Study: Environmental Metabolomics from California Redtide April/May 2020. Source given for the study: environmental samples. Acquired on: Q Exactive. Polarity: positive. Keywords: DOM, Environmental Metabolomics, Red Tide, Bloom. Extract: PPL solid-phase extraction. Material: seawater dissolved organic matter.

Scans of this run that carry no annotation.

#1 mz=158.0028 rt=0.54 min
125.003/100
106.992/95
97.008/54
78.998/21
158.003/4
130.017/3

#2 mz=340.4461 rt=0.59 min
164.921/100
222.879/22
224.876/12
80.948/8
117.055/7
82.946/6
166.916/5
180.894/3
282.835/3
126.895/2

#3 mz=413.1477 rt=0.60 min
80.949/100
82.945/52
164.921/31
180.895/20
238.853/8
96.922/7
294.782/7
117.055/4
198.863/4
354.842/4
98.919/4
220.897/3
224.877/3
352.845/3
280.887/3
292.917/3
236.827/3
217.789/2
232.908/2
322.207/2
286.851/2
314.729/2

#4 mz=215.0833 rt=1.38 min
123.081/100
215.084/56
93.011/19
116.071/2

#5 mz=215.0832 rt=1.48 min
123.081/100
215.084/55
93.011/21

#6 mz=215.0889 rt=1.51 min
123.081/100
93.011/21

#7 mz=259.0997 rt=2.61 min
81.034/100
197.081/81
99.044/50
86.097/2

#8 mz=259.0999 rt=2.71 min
81.034/100
197.081/77
99.044/49

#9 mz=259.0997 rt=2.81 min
81.034/100
197.081/78
99.044/50

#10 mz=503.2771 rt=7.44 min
123.081/100
119.086/92
97.065/80
95.086/78
109.102/74
89.060/66
107.086/65
133.101/60
93.070/57
81.071/56
137.096/56
121.101/56
189.091/56
109.065/56
147.081/54
165.091/50
105.070/50
131.086/49
243.122/49
207.102/48
161.096/48
201.068/47
135.081/44
179.107/44
279.099/44
145.102/43
207.175/40
91.055/39
143.086/38
139.075/38
149.096/38
183.102/38
159.117/37
187.148/36
95.050/35
431.281/35

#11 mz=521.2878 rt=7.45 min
119.086/100
201.068/92
95.086/79
189.091/74
147.080/71
207.101/69
109.102/69
207.174/66
133.101/65
279.099/64
189.164/63
81.070/62
243.122/62
145.101/59
143.085/59
107.086/59
161.096/53
93.070/52
105.070/51
413.269/50
165.091/50
131.086/46
431.281/45
243.079/45
395.258/44
121.101/43
187.148/41
91.055/40
225.112/39
147.117/37
129.070/37
135.117/35
117.070/34
137.096/34
97.065/33
185.132/33

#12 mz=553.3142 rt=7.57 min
189.091/100
119.086/90
143.086/89
275.104/73
133.101/72
95.086/70
161.096/69
147.080/69
109.101/69
207.174/57
145.101/56
243.079/56
93.070/55
221.117/55
189.164/54
131.086/54
107.086/53
81.070/51
129.070/48
105.070/47
201.068/46
239.127/43
203.107/43
121.101/41
91.055/38
207.101/37
171.080/36
179.107/36
427.284/36
149.096/34
147.117/34
293.114/34
187.148/33
185.133/33
225.068/33
199.148/32
